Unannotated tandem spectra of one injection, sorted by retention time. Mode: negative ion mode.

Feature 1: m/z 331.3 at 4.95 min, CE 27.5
BIG PEAKS:
313.2
MID-SIZE PEAKS:
314.3,273.1
SMALL PEAKS:
331.2,287.1,300.3,301.9,274.1

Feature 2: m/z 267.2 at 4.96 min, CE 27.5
BIG PEAKS:
179.1,249.1,223.1,157.0
MID-SIZE PEAKS:
181.1,180.0,166.9,224.2,195.1,205.2,250.1,169.2,85.1
SMALL PEAKS:
267.3,209.1,121.2,122.0,165.0,208.1,197.1,221.1,252.3,235.0,97.1,111.0,155.1,247.2,125.0,237.2,114.1,163.2,113.4,207.1,182.1,203.6

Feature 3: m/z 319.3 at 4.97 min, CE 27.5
BIG PEAKS:
301.2
MID-SIZE PEAKS:
302.2,275.2,257.2
SMALL PEAKS:
283.2,276.2,137.1,189.2,285.3,168.9,274.5,258.2,259.2,303.2,120.0,231.1

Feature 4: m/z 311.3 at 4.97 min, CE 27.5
BIG PEAKS:
293.3
MID-SIZE PEAKS:
211.2,275.2,171.2,292.3,197.1,294.3,201.0,210.1,249.2,199.2,267.2
SMALL PEAKS:
276.2,181.1,183.1,209.1,227.1,169.1,185.0,195.2,198.0,172.1,196.4,291.3,170.4,266.1,212.2,250.1,193.2,192.1,153.3,129.0,202.1

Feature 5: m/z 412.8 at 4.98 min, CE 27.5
BIG PEAKS:
369.0

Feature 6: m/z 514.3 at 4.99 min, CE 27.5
BIG PEAKS:
514.3
MID-SIZE PEAKS:
353.3,496.3
SMALL PEAKS:
497.3,412.2,371.3,430.2,512.3,369.3,354.4,414.3,370.5,432.4,388.5,372.3,396.5,301.3,470.4,433.5,450.5,469.3,495.0,413.3,335.1,431.2,451.5

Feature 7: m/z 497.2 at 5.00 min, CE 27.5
BIG PEAKS:
417.3,172.0
MID-SIZE PEAKS:
418.2,172.9,479.3
SMALL PEAKS:
341.4,452.2,453.3,353.3,480.2

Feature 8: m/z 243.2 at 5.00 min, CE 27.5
BIG PEAKS:
197.1
MID-SIZE PEAKS:
225.1,223.1,224.1,127.0,207.1,198.1,99.0,243.2,97.1
SMALL PEAKS:
158.1,143.0,208.2,226.2,141.1,199.1,212.8,157.1,125.1

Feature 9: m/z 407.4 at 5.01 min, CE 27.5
BIG PEAKS:
345.3,343.3,346.4
MID-SIZE PEAKS:
344.4,353.3,327.4,371.3,289.3,389.3,325.2,251.2
SMALL PEAKS:
354.3,328.3,341.3,372.4,363.1,326.5,290.3,390.3,333.4,387.4,252.3,351.2,388.4,362.3

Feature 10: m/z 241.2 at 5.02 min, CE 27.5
BIG PEAKS:
223.1
MID-SIZE PEAKS:
157.1,197.1,83.0,224.2
SMALL PEAKS:
139.2,141.1,80.9,198.2,158.1

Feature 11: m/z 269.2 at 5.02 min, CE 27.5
BIG PEAKS:
251.1,169.0,223.2
MID-SIZE PEAKS:
252.2,249.2,171.2
SMALL PEAKS:
195.1,233.2,197.2,224.1,225.2,221.1,269.2,170.1,267.2,153.2,96.9

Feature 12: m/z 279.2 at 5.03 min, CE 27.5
BIG PEAKS:
261.1,233.1
MID-SIZE PEAKS:
262.1,234.2
SMALL PEAKS:
235.2

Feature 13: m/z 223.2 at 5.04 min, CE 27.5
BIG PEAKS:
141.1
MID-SIZE PEAKS:
96.0,123.9,205.1
SMALL PEAKS:
195.1,97.9,223.0,179.2,190.9

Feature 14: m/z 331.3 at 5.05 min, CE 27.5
BIG PEAKS:
313.3
MID-SIZE PEAKS:
314.3
SMALL PEAKS:
331.3

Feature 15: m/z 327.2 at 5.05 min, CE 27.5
BIG PEAKS:
295.2,265.2
MID-SIZE PEAKS:
309.1,296.2,297.2,283.2,310.2,165.1,269.2
SMALL PEAKS:
294.2,251.2,282.3,293.2,308.1,284.2,125.1,298.3,252.1,213.1,278.2,277.4,291.2,162.6,197.0,199.1,270.3,287.8,199.9,311.5

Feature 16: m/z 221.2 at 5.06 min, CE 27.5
BIG PEAKS:
177.1
MID-SIZE PEAKS:
203.1
SMALL PEAKS:
123.1,201.2

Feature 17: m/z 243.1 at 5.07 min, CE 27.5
BIG PEAKS:
197.1
MID-SIZE PEAKS:
225.2,141.0,207.2,198.1,223.2
SMALL PEAKS:
85.0,213.0,224.4,199.1,157.2,243.2,83.0,228.9

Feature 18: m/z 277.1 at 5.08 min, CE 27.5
BIG PEAKS:
233.1,205.1

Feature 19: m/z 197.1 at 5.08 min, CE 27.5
BIG PEAKS:
197.0
MID-SIZE PEAKS:
179.1
SMALL PEAKS:
165.1,153.0,169.2,181.0,135.0,154.1,111.0,180.2,59.0,168.1

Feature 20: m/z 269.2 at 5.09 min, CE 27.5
BIG PEAKS:
225.2,251.2,141.0,139.1
MID-SIZE PEAKS:
250.4,157.0,226.2,127.2,223.1,155.2,269.2,252.3,224.5,190.3,143.0
SMALL PEAKS:
88.0,221.3,197.3,140.1,249.2,233.1,111.0,189.7,153.2,183.2,207.1,213.1,195.0,123.0,174.3,254.0,209.2,205.1,241.1,169.2,227.3

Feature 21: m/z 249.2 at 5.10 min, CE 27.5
BIG PEAKS:
205.1
MID-SIZE PEAKS:
206.1

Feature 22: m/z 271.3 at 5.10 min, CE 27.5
BIG PEAKS:
253.1,225.2,226.2,252.3
MID-SIZE PEAKS:
254.2,143.0,144.1,155.1
SMALL PEAKS:
227.2,271.1,141.1,269.3,251.5,142.2,211.3,223.2,205.3,125.0,145.1,153.0,126.1,255.2,243.2,156.2,99.1,113.1,171.2,169.1,230.3,197.1

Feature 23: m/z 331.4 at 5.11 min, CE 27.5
BIG PEAKS:
313.4
MID-SIZE PEAKS:
314.3
SMALL PEAKS:
331.3

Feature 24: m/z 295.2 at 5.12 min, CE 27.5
BIG PEAKS:
277.1,185.1,207.1
MID-SIZE PEAKS:
251.2,278.2,235.2,183.1,188.9,209.1,236.4,197.1,250.4
SMALL PEAKS:
186.2,292.1,231.1,211.1,221.2,223.1,237.2,208.2,210.1,265.1,179.1,195.2,295.2,267.2,252.2,249.1,232.3,238.1,196.4,223.9,171.1,266.3,181.1,222.2

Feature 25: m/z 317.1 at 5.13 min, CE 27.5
BIG PEAKS:
273.3
SMALL PEAKS:
229.1,299.2

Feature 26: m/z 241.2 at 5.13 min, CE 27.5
BIG PEAKS:
141.1
SMALL PEAKS:
197.2,223.1,142.0

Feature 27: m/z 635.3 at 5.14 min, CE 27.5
BIG PEAKS:
407.3
MID-SIZE PEAKS:
481.3,408.2,543.2,463.3,245.2,307.0
SMALL PEAKS:
482.4,227.0,544.3,253.2,464.3,561.4

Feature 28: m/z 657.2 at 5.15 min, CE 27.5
BIG PEAKS:
481.2,328.9,565.2,245.0
MID-SIZE PEAKS:
482.3,253.3,566.3,403.1
SMALL PEAKS:
381.1,330.0,227.0,421.1,254.2,310.9,347.0,389.3,255.1

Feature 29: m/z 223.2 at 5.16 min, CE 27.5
BIG PEAKS:
205.1,223.2
MID-SIZE PEAKS:
179.2
SMALL PEAKS:
83.0,203.2,206.1,97.0,187.1

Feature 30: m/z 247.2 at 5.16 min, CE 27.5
BIG PEAKS:
203.2
MID-SIZE PEAKS:
149.0
SMALL PEAKS:
229.2

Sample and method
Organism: Rattus norvegicus
Acquired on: Thermo Q Exactive Orbitrap
Study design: Study of cerebral metabolite pools in rat brain after acute cocaine injection and after withdrawal following repeated cocaine, compared with controls.
Run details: material: brain tissue; method: negative mode, reversed phase C18-PFP; chromatography: Reversed phase; ACE Excel 2 C18-PFP (100 x 2.1mm, 2um)
Data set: Cocaine administration and withdrawal
Repository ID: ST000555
